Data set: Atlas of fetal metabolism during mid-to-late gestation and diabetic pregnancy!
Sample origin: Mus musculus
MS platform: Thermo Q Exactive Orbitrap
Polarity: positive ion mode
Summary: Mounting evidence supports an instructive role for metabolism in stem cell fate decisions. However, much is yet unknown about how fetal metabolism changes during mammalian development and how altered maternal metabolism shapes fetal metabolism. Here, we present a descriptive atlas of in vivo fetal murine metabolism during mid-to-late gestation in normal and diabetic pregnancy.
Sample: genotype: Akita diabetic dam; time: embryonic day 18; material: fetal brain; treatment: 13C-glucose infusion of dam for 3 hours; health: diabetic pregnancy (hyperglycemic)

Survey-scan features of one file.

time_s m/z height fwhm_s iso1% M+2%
380 230.1134 3.4e4 29 - -
380 246.1438 3.3e4 16 - -
380 244.1169 3.2e4 35 - -
380 218.1013 3.1e4 64 - -
380 349.2063 2.9e4 13 - -
380 131.1063 2.1e4 42 - -
383 269.0384 1.7e5 19 - -
383 160.1848 1.1e5 25 - -
383 162.1007 7.9e4 26 - -
383 175.0820 6.5e4 22 - -
383 398.1288 6.2e4 19 - -
383 160.1197 5.9e4 22 - -
383 160.1423 5.4e4 16 - -
383 160.0601 5.3e4 19 - -
383 175.1688 5.3e4 16 - -
383 146.1348 5.2e4 19 - -
383 228.1068 5.2e4 48 - -
383 279.1172 5.1e4 23 - -
383 176.1042 4.6e4 22 - -
383 213.0149 4.6e4 29 - -
383 112.0756 4.5e4 22 - -
383 160.1467 4.3e4 19 - -
383 480.1252 3.6e4 19 - -
383 175.1305 3.3e4 19 - -
383 135.1011 2.9e4 54 - -
383 147.1141 2.5e4 16 - -
383 104.0816 2.0e4 38 - -
386 183.0427 9.6e4 26 - -
386 144.1014 7.5e4 19 - -
386 150.0755 5.8e4 38 - -
386 262.1275 4.9e4 19 - -
386 254.0682 4.3e4 23 - -
386 230.0415 4.0e4 19 - -
386 172.0959 3.5e4 51 - -
386 291.0201 3.4e4 16 - -
386 145.0966 2.7e4 41 - -
386 325.1416 1.8e4 19 - -
386 190.0339 1.6e4 13 - -
389 413.0953 6.5e4 19 - -
389 162.0756 6.3e4 48 - -
389 168.0760 6.0e4 19 - -
389 139.0173 5.6e4 133 - -
389 164.0661 5.4e4 57 - -
389 206.0622 4.5e4 19 - -
389 127.0497 4.2e4 19 - -
389 209.0719 3.9e4 16 - -
389 158.0807 3.7e4 51 - -
389 154.0437 3.6e4 184 - -
389 219.0256 3.2e4 32 - -
389 204.0770 2.9e4 23 - -
389 236.1490 2.5e4 16 - -
389 272.1328 1.9e4 19 - -
389 260.0882 1.9e4 16 - -
389 151.0959 1.8e4 38 - -
389 196.0725 1.6e4 19 - -
392 198.0964 1.6e5 22 14 -
392 225.0707 1.3e5 32 - -
392 202.0706 8.9e4 26 - -
392 344.0877 8.1e4 26 - -
392 342.2006 6.6e4 26 - -
392 190.0816 5.8e4 20 - -
392 330.1280 5.3e4 19 - -
392 351.1567 4.2e4 20 - -
392 208.0443 3.7e4 32 - -
392 156.1014 3.3e4 29 - -
392 145.0490 3.0e4 19 - -
392 104.0424 3.0e4 38 - -
392 292.0340 3.0e4 13 - -
392 246.1326 2.5e4 32 - -
392 414.1382 2.1e4 13 - -
392 183.0962 1.7e4 13 - -
392 276.1541 1.4e4 13 - -
392 304.2467 1.3e4 29 - -
396 167.0478 1.3e5 23 - -
396 248.1117 7.6e4 20 - -
396 192.0648 7.1e4 20 - -
396 210.0602 5.5e4 23 - -
396 332.0734 4.6e4 25 - -
396 329.0997 3.7e4 16 - -
396 423.1809 3.7e4 38 - -
396 209.0762 2.9e4 41 - -
396 170.1168 2.6e4 42 - -
396 104.0827 2.5e4 35 - -
396 214.0312 1.7e4 22 - -
396 295.1122 1.7e4 26 - -
396 139.0497 1.5e4 32 - -
399 212.1747 1.4e5 16 - -
399 255.1167 1.1e5 22 23 28
399 440.2038 1.1e5 70 18 -
399 254.1134 8.3e4 19 - -
399 200.1122 6.5e4 25 - -
399 350.1003 5.6e4 22 - -
399 212.1175 5.2e4 16 - -
399 189.1058 4.1e4 25 - -
399 372.0818 4.0e4 16 - -
399 277.0881 3.8e4 23 - -
399 212.0777 3.7e4 54 - -
399 190.1180 3.2e4 26 - -
399 168.0682 2.9e4 28 - -
399 123.0550 2.7e4 41 - -
399 244.0476 2.6e4 16 - -
399 360.1382 2.2e4 32 - -
399 574.0917 2.0e4 13 - -
399 171.1373 2.0e4 42 - -
402 183.0857 1.9e5 25 - -
402 211.0876 1.8e5 22 - -
402 304.0989 1.7e5 19 28 13
402 204.0972 1.7e5 25 16 -
402 120.0819 1.6e5 16 - -
402 288.1371 1.5e5 19 - -
402 292.1014 1.3e5 22 - -
402 253.1101 1.3e5 19 - -
402 164.0287 9.6e4 19 - -
402 212.0528 5.8e4 25 - -
402 280.1088 5.7e4 16 - -
402 208.0775 5.1e4 22 - -
402 277.0988 4.7e4 16 - -
402 285.1271 4.6e4 19 - -
402 117.0658 4.2e4 28 - -
402 382.1986 3.4e4 35 - -
402 313.1219 3.4e4 22 - -
402 345.1671 3.3e4 19 - -
402 416.1541 3.2e4 16 - -
402 320.0728 3.0e4 13 - -
402 309.0404 2.9e4 16 - -
402 261.1369 2.9e4 13 - -
402 207.1073 2.4e4 16 - -
402 429.1569 2.3e4 19 - -
402 215.1381 2.2e4 32 - -
402 165.0752 2.1e4 16 - -
402 359.1826 2.0e4 16 - -
402 487.2108 1.9e4 19 - -
402 135.0662 1.9e4 35 - -
402 199.1684 1.6e4 29 - -
405 406.1300 1.7e5 22 16 -
405 120.0559 1.5e5 16 - -
405 176.1275 1.4e5 22 - -
405 133.0603 1.3e5 22 - -
405 314.0831 1.3e5 19 - -
405 213.0934 1.2e5 51 - -
405 193.0940 9.5e4 83 - -
405 384.1479 8.2e4 25 - -
405 219.0967 7.2e4 25 - -
405 235.0793 6.8e4 89 - -
405 503.2061 6.6e4 19 - -
405 411.1591 6.3e4 16 - -
405 260.1706 6.0e4 22 - -
405 221.0414 5.7e4 19 - -
405 308.0896 5.3e4 45 - -
405 195.0871 4.7e4 51 - -
405 187.1070 4.5e4 25 - -
405 236.0718 4.5e4 73 - -
405 543.1802 4.2e4 12 - -
405 245.1121 4.1e4 35 - -
405 155.0422 3.6e4 12 - -
405 234.0961 3.4e4 19 - -
405 236.1117 3.2e4 41 - -
405 200.1025 2.8e4 25 - -
405 327.1019 2.7e4 16 - -
405 401.1747 2.6e4 22 - -
405 422.1036 2.6e4 16 - -
405 387.0172 2.4e4 12 - -
405 158.1534 2.3e4 38 - -
405 354.0751 2.3e4 12 - -
405 265.1018 2.2e4 16 - -
405 191.0315 2.2e4 12 - -
405 191.0723 2.2e4 16 - -
405 188.1276 1.9e4 32 - -
405 251.0534 1.8e4 26 - -
405 240.0892 1.7e4 16 - -
408 212.1291 2.0e5 32 9 -
408 205.1176 2.0e5 22 - -
408 302.1332 1.9e5 22 - -
408 212.0857 1.9e5 29 - -
408 174.0755 1.6e5 19 - -
408 358.1955 1.4e5 19 20 -
408 219.0466 1.4e5 12 - -
408 212.0130 1.3e5 41 - -
408 233.0621 1.3e5 38 28 -
408 189.0862 1.3e5 22 - -
408 181.0325 1.1e5 12 - -
408 198.0422 1.1e5 19 - -
408 302.1431 8.6e4 16 - -
408 213.0841 8.5e4 16 - -
408 173.0915 6.5e4 25 - -
408 84.0447 5.7e4 22 - -
408 232.0418 5.2e4 35 - -
408 346.1226 5.1e4 22 - -
408 212.1108 4.9e4 35 - -
408 392.1194 4.8e4 12 - -
408 231.0965 4.5e4 25 - -
408 176.0910 4.4e4 70 - -
408 402.1884 4.2e4 16 - -
408 268.0835 4.0e4 19 - -
408 441.1529 3.9e4 19 - -
408 301.1414 3.9e4 22 - -
408 311.1070 3.7e4 32 - -
408 212.1200 3.1e4 22 - -
408 380.1102 3.1e4 29 - -
408 487.2776 2.9e4 16 - -
